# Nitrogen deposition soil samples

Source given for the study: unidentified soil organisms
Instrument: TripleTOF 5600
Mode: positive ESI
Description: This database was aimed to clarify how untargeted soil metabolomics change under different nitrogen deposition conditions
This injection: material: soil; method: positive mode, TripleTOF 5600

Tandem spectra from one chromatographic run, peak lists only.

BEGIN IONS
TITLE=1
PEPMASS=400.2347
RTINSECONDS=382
336.2202 100
354.2475 20
334.2040 19
236.0926 5
210.0714 5
210.0845 5
END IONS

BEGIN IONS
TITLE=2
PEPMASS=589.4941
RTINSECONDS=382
294.2465 100
277.2224 57
318.2436 23
277.2054 8
247.0996 8
224.1972 7
109.1027 7
185.1311 7
296.2026 6
121.1038 5
259.2037 5
81.0723 4
END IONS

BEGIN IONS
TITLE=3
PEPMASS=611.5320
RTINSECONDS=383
316.2249 100
278.2535 31
298.2719 23
280.2599 11
318.2442 10
243.2098 10
316.2851 7
317.2245 6
133.1017 5
261.2254 5
135.1179 4
142.1219 4
119.0832 3
298.2578 3
END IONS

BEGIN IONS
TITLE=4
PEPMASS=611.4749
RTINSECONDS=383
316.2231 100
278.2471 26
243.2136 22
261.2220 14
280.2699 12
298.2685 8
356.0764 8
558.3777 7
316.2779 6
318.2294 6
298.2937 5
263.2351 5
196.1786 4
167.1493 4
147.1143 3
END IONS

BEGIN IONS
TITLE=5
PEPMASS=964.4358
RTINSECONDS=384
964.4270 100
155.0714 16
327.1432 11
241.1039 10
345.1541 7
69.0350 5
585.2428 5
259.1173 4
499.2000 4
413.1730 3
947.3893 2
671.2911 2
517.2150 2
499.2166 2
413.1935 1
517.2415 1
173.0795 1
603.2655 1
END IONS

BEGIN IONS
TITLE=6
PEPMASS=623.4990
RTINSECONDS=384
327.1546 100
294.2414 91
277.2144 85
278.2520 57
310.2408 56
294.2599 33
296.2686 29
149.1321 26
328.1595 23
177.1633 23
177.0580 23
292.2231 22
161.1348 11
147.1157 10
241.2008 7
149.0605 5
123.1127 5
END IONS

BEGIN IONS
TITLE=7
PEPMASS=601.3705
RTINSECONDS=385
305.1731 100
263.1661 11
306.2490 6
123.0439 6
583.3667 5
END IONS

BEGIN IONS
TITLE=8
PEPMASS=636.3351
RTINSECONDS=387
383.1496 100
485.2268 60
485.2035 11
278.2489 11
368.1388 9
351.1273 9
453.1429 8
319.0963 7
353.1072 5
341.1055 5
323.2648 5
323.1327 5
289.1841 5
219.1753 4
END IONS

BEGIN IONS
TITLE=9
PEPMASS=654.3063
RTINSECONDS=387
654.3003 100
163.0771 35
325.1420 18
383.1417 17
107.0508 11
619.2892 8
263.1100 8
239.1068 8
261.2245 7
159.0789 6
289.1085 6
269.1156 5
469.1922 5
189.0888 5
207.1034 5
359.2032 5
172.1308 4
171.0844 3
341.2425 3
147.0815 3
307.1285 3
278.2586 3
207.1090 2
105.0702 2
END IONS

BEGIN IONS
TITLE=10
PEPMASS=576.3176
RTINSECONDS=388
323.1317 100
425.1948 52
291.0999 41
276.0780 6
231.0791 5
293.0787 4
END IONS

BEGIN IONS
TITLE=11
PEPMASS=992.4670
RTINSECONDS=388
992.4766 100
969.3868 21
969.4264 19
969.3460 13
453.1855 3
625.2246 2
367.1354 1
155.0768 1
173.0762 1
END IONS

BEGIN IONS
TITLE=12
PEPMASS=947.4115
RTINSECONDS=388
155.0696 100
327.1450 65
241.1054 57
689.3001 52
585.2515 38
345.1578 31
431.1828 30
69.0364 17
259.1227 17
499.2266 16
413.1820 15
671.2913 15
517.2335 13
775.3471 13
603.2495 13
757.3126 10
413.1635 6
603.2750 6
517.2094 5
499.1978 5
173.0875 5
861.3621 3
END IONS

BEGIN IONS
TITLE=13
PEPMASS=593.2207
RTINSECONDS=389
355.0682 100
83.0508 46
576.3206 42
294.2394 40
277.2349 39
336.0871 32
281.0471 30
249.0507 9
221.0804 9
END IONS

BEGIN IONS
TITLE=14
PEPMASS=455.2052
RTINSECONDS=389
399.1438 100
437.4101 68
221.1137 67
203.1082 61
341.1049 32
163.0362 32
177.0511 32
205.0817 29
223.0897 28
381.1302 22
351.1139 19
219.1038 18
135.0435 18
297.0688 17
133.0649 17
151.0744 17
437.1892 16
268.2141 12
149.0575 12
145.0670 12
205.1193 7
406.1897 5
339.1209 5
219.0943 4
191.0346 3
165.0152 3
END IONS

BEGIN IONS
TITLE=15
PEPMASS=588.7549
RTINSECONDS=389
83.0507 100
227.0913 72
327.1445 58
245.1021 58
209.0834 31
101.0599 23
127.0377 19
309.1397 16
55.0580 14
228.0938 14
571.2331 13
97.0281 10
109.0282 9
294.2346 8
277.2232 8
353.1154 7
246.0994 6
489.1913 5
489.2101 5
471.1880 5
287.1141 4
END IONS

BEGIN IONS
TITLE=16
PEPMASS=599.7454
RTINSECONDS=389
83.0496 100
227.0918 61
327.1436 58
499.6670 36
425.1085 23
349.1255 19
101.0600 18
97.0282 15
529.1769 15
309.1299 15
411.1201 14
139.0075 13
399.1123 13
499.1503 13
55.0562 11
409.1551 10
281.0733 10
127.0372 10
209.0819 10
194.9933 9
426.1177 9
511.1830 8
400.1158 8
507.1488 7
493.1579 7
183.0025 7
309.0688 7
245.0974 7
END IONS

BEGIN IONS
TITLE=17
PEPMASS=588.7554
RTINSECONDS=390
83.0500 100
227.0918 91
245.1002 65
327.1411 63
328.1468 30
101.0596 29
209.0805 27
471.1972 20
55.0576 19
228.0926 18
489.2054 17
294.2452 16
309.1346 15
109.0282 14
353.1274 10
310.1337 9
453.1718 8
97.0335 8
127.0357 7
277.2245 7
490.2009 6
81.0338 5
END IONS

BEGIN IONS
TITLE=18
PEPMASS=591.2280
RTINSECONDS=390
409.1334 100
83.0495 51
227.0882 38
296.2577 32
278.2434 27
349.1219 17
313.0723 13
327.1377 13
261.2196 12
237.0942 11
313.0876 11
97.0276 11
261.0650 11
219.0468 11
245.0912 11
55.0557 11
410.1361 9
491.1770 9
490.1852 9
278.2660 8
101.0600 8
279.2348 7
219.0576 7
327.0970 7
327.1550 7
209.0709 7
81.0374 7
574.3018 7
END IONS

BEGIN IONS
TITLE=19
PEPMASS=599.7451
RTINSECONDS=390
83.0506 100
499.6657 56
327.1419 50
227.0929 47
529.1907 23
411.1271 20
425.1146 17
101.0601 17
349.1284 17
285.0905 17
399.1078 15
426.1125 15
365.0929 14
409.1490 13
97.0278 13
235.0289 13
55.0571 13
309.1324 12
209.0786 11
499.1771 11
139.0061 11
500.1603 11
511.1765 9
336.0930 9
228.0903 9
249.0453 9
255.0061 9
277.0401 8
END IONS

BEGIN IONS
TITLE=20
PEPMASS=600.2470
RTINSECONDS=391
83.0512 100
227.0932 50
327.1531 26
500.1802 26
400.1224 20
97.0284 19
139.0085 18
328.1445 17
127.0412 16
499.6623 16
327.1345 16
55.0578 15
412.1205 13
411.1281 12
101.0612 12
307.0820 10
530.2019 10
509.1613 10
493.1843 10
195.0002 9
409.1472 9
228.0983 9
84.0543 9
349.1239 8
336.0978 8
282.0784 7
281.0829 7
133.0655 7
END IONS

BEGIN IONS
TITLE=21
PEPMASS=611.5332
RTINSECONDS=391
316.2255 100
298.2766 36
278.2495 25
318.2353 15
316.2873 14
281.2421 13
261.2214 10
280.2784 9
266.9909 8
318.2526 8
243.2063 6
279.2280 6
97.1039 5
163.1488 4
296.2593 4
356.0733 4
182.1555 4
317.2471 4
165.1215 3
END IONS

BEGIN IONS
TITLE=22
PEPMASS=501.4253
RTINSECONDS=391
501.4213 100
256.1880 72
194.1539 13
238.1876 9
166.1592 7
114.0921 6
149.1312 6
239.1509 5
97.0671 5
212.1711 4
81.0748 3
100.0749 3
END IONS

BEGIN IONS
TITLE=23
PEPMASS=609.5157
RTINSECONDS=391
316.2247 100
294.2429 86
278.2464 29
296.2589 22
355.0688 20
261.2171 19
266.9940 19
277.2208 17
314.2685 12
243.2123 11
95.0873 9
81.0697 8
316.2906 8
295.2387 7
279.2259 7
221.0848 6
286.0192 6
281.0557 6
279.2536 6
159.1151 5
236.1983 5
233.2251 5
135.1151 5
125.0977 5
327.1445 5
165.1342 4
278.2634 4
97.0274 4
END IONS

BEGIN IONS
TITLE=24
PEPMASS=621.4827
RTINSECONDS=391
294.2479 100
277.2148 30
293.1378 21
296.2589 13
316.2190 10
275.1989 10
275.2087 10
127.1136 9
119.0865 8
137.0569 7
294.1355 7
292.2225 7
336.2273 4
END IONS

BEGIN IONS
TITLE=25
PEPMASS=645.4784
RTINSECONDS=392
350.2662 100
350.2290 60
336.2582 52
316.2840 45
294.2347 19
336.2350 15
330.1684 15
151.1014 14
352.2389 11
350.2435 11
316.2293 8
332.2222 5
298.2739 5
151.0910 3
END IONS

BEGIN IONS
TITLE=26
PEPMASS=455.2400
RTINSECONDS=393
455.2360 100
221.1199 24
203.1074 17
437.4009 12
399.1478 11
381.1293 10
437.2005 6
163.0374 6
353.1343 6
247.0965 5
151.0389 5
219.0984 4
369.1100 4
139.0367 3
121.0697 3
161.0605 3
321.1095 3
137.0626 2
177.0589 2
349.1706 2
233.0805 1
205.1194 1
199.0737 1
191.1040 1
173.0960 1
135.0428 1
123.0414 1
119.0479 1
END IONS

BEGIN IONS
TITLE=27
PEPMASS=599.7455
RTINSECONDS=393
227.0951 100
83.0497 80
327.1394 26
425.1176 26
101.0619 23
327.1580 23
411.1279 21
499.6652 19
127.0416 15
249.0386 13
97.0285 12
69.0370 10
593.1948 10
209.0901 9
500.1652 7
55.0569 7
265.0419 7
529.1940 5
287.1201 4
225.0696 3
END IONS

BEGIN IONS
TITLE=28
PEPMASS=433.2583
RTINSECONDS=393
133.0638 100
147.0765 24
119.0818 22
139.1107 19
107.0500 8
284.3053 7
105.0752 6
181.0942 5
END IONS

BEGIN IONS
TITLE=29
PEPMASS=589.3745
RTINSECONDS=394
294.2449 100
279.1597 65
277.2156 23
296.2589 14
278.2471 10
589.3824 8
279.2303 6
318.2400 6
275.2010 5
261.2260 5
259.2061 5
163.0757 4
295.2485 4
137.0620 4
109.1028 3
261.1524 3
161.1344 3
121.1018 3
93.0713 3
107.0854 3
149.0623 3
276.2309 3
149.1332 3
END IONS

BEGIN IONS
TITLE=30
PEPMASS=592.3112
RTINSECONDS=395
131.0492 100
209.0826 96
163.0745 82
455.2035 73
179.0696 68
293.1403 55
296.2610 53
278.2496 50
353.1364 48
161.0584 48
321.1128 48
280.2346 46
423.1750 43
279.2292 41
191.0701 35
316.2289 32
199.0740 25
103.0574 20
297.2369 19
262.2235 18
261.2147 18
261.2341 18
279.2498 17
575.2906 16
322.1196 16
317.1501 16
301.1654 15
85.0661 15
END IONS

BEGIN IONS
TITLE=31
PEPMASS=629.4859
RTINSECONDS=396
334.2363 100
336.2500 75
316.2243 49
318.2403 24
317.2363 7
132.1018 6
END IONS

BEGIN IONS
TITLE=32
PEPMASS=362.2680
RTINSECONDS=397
316.2188 100
345.1524 62
217.1074 37
173.0800 16
93.0719 12
83.0871 8
END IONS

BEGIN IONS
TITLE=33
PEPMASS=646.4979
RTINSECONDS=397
290.2722 100
351.2771 27
336.2505 26
318.2450 11
336.2657 9
316.2305 9
334.2232 4
END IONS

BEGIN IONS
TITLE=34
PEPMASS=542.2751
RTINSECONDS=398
321.1123 100
289.0841 60
423.1752 21
261.0944 20
306.0881 11
391.1492 10
294.2345 6
290.0953 4
END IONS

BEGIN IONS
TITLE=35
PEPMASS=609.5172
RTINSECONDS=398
280.2624 100
316.2210 44
279.2258 33
277.2164 27
316.2410 23
355.0709 20
127.1143 17
281.2629 17
221.0805 15
153.1281 12
298.2702 11
161.1311 10
312.2478 9
296.2574 8
278.2436 8
263.2273 8
245.2266 8
170.1204 6
280.2416 6
169.1224 5
109.1021 5
95.0821 5
81.0712 4
119.0849 4
179.1478 3
END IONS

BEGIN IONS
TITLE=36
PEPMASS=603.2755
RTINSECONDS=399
209.0810 100
501.2191 70
293.1372 47
320.2517 43
207.0600 37
177.0575 37
334.2352 32
191.0757 22
181.0908 19
291.1744 18
603.2722 17
309.1373 12
293.1495 12
103.0527 4
END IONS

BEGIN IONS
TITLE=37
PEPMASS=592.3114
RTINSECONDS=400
209.0827 100
293.1383 83
294.2466 60
296.2641 37
279.2559 25
295.2412 24
297.2626 21
170.1185 18
423.1758 13
181.0806 12
295.2543 12
109.1003 11
280.2661 10
277.2263 10
261.2137 10
277.2097 9
196.1716 9
191.0763 9
177.0510 8
85.0675 8
149.0610 8
129.0547 7
123.1168 7
121.1049 7
193.0863 6
177.0613 6
163.0797 6
153.0934 6
END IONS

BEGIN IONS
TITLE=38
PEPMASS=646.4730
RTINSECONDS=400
290.2697 100
334.2278 26
646.4637 18
320.2504 16
629.4354 16
629.4720 14
554.2808 13
280.2734 11
245.2235 9
177.1161 8
89.0605 7
133.0903 6
109.0994 6
350.2564 5
335.2090 5
316.2253 5
95.0901 4
85.1020 4
290.2922 4
END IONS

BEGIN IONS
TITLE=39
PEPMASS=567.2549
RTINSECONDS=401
567.2520 100
131.0501 36
465.1858 19
280.2616 18
161.0611 16
163.0747 14
179.0692 10
185.0583 10
270.2418 9
103.0539 8
323.1331 7
291.0981 7
133.0658 6
281.2678 5
231.0793 4
393.1685 4
263.2330 4
95.0857 3
245.2283 3
201.0582 2
316.2238 2
147.0447 2
85.0646 2
321.1089 1
137.0621 1
281.2473 1
278.2471 1
263.1184 1
END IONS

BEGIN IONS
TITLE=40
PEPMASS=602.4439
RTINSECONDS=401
334.2397 100
320.2489 37
585.4048 29
89.0638 25
133.0871 24
307.1758 21
131.0529 7
69.0746 5
END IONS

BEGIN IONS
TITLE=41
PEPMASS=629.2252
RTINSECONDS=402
334.2346 100
332.2239 40
332.2105 26
318.2414 26
361.2622 26
317.2385 22
280.2546 18
131.0496 18
360.2523 18
280.2705 14
318.3018 11
163.0723 11
291.1055 9
316.2304 8
318.2186 6
318.2665 6
174.0574 5
161.0544 5
272.1493 5
133.0689 5
119.0863 5
105.0356 4
361.2422 4
149.1294 4
316.2149 4
END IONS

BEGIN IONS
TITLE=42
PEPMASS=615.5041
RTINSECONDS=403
318.2398 100
318.2986 22
320.2541 17
318.2094 8
319.2468 4
290.2710 4
END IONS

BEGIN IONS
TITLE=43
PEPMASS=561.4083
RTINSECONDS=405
291.1888 100
543.3854 17
293.2050 16
292.1948 4
275.1864 3
END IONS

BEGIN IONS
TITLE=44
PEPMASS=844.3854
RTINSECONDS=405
844.3854 100
155.0702 88
689.3199 72
318.2397 64
587.2517 63
576.3330 52
267.0879 46
559.3591 35
431.1837 21
241.1050 20
69.0370 18
345.1575 16
413.1725 14
707.3333 14
585.2084 12
327.1458 12
277.1317 11
484.1835 11
352.2138 10
688.3255 9
587.2325 8
558.3583 8
485.1792 8
259.1092 7
163.0761 7
87.0472 6
321.1167 6
835.8657 5
END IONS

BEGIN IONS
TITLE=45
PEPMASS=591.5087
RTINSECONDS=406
296.2581 100
279.2325 50
294.2423 13
320.2568 5
321.2556 5
261.2219 5
195.1734 5
277.2221 4
109.1029 4
280.2633 4
81.0710 4
123.1167 3
243.2062 3
END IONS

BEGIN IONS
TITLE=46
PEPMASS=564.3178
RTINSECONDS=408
296.2608 100
279.2321 35
223.1708 29
251.1985 23
261.2156 15
303.1631 15
427.2080 13
395.1931 13
251.1694 10
95.0835 9
367.2974 9
293.2263 8
278.2499 8
267.2989 8
243.2185 7
85.0686 6
269.2039 5
217.1987 5
149.0250 4
END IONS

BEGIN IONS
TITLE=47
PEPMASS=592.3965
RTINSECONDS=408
297.2608 100
296.2586 68
279.2329 53
280.2343 47
294.2445 11
295.2467 10
95.0868 7
280.2605 6
295.2663 6
262.2247 5
81.0709 5
320.2577 4
321.2683 4
137.1321 4
121.1017 4
147.1140 3
99.0845 3
151.1129 3
277.2173 3
END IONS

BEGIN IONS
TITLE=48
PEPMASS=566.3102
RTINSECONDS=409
280.2644 100
263.2386 21
245.2326 10
163.0797 10
107.0496 7
269.2051 7
133.1020 7
296.2520 6
549.2589 5
161.1329 5
251.2098 5
145.0688 4
177.0905 4
161.0953 4
95.0893 3
245.2223 3
END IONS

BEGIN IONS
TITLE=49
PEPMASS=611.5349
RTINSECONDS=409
280.2612 100
318.2410 97
316.2242 70
263.2373 39
281.2663 17
245.2227 11
316.2882 11
296.2583 10
297.2575 9
314.2778 6
210.1810 5
319.2428 5
165.1269 5
111.1145 5
173.0923 5
198.1873 5
109.1026 4
119.0895 4
315.2496 4
163.1480 4
279.2269 4
86.1005 4
133.1000 4
83.0856 4
END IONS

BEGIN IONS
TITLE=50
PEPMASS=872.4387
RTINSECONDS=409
318.2415 100
471.1937 24
245.0775 16
369.1277 12
471.2231 12
320.2637 11
573.2504 10
337.1069 7
387.1555 5
320.2319 4
854.4926 4
319.2493 3
334.2202 3
320.2495 3
END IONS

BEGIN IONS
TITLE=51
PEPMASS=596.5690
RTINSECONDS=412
281.2669 100
280.2628 93
264.2383 28
263.2375 24
245.2261 16
246.2300 16
95.0861 4
318.2379 4
81.0710 4
109.1028 4
179.1778 4
165.1634 3
END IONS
